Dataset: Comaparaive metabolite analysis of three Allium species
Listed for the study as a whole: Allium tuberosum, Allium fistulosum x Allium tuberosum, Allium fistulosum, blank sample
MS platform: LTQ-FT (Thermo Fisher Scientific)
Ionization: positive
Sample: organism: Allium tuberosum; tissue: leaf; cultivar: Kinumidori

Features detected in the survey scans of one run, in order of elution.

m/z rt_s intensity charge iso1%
463.143 3020 1.9e4 - -
465.136 3020 1.9e4 - -
816.218 3020 1.6e4 - -
786.605 3022 2.9e4 - -
770.574 3022 1.9e4 - -
519.132 3023 1.9e4 - -
537.160 3025 2.5e4 - -
464.125 3025 1.6e4 - -
810.606 3025 1.6e4 - -
732.558 3026 2.7e4 - -
644.209 3026 1.6e4 - -
309.998 3029 4.3e4 - -
576.107 3029 1.9e4 - -
1110.632 3029 1.6e4 - -
235.183 3031 9.2e4 - -
540.147 3031 1.7e4 - -
810.388 3032 1.9e4 - -
799.163 3032 1.5e4 - -
810.875 3034 1.6e4 2 56
787.609 3034 1.5e4 - -
610.296 3035 3.9e4 - -
553.264 3035 1.9e4 - -
1132.746 3035 1.5e4 - -
593.160 3037 4.7e4 - -
382.030 3037 3.4e4 - -
782.590 3037 3.4e4 - -
611.159 3037 1.8e4 - -
600.423 3037 1.4e4 - -
521.138 3038 2.9e4 - -
812.424 3038 1.9e4 - -
723.470 3040 2.4e4 - -
1123.721 3040 2.3e4 - -
1253.543 3040 2.2e4 - -
1095.243 3040 1.8e4 - -
818.919 3040 1.8e4 - -
378.040 3041 5.6e4 - -
945.206 3041 2.0e4 1 88
519.132 3041 1.8e4 - -
1069.850 3041 1.4e4 - -
783.594 3043 2.2e4 - -
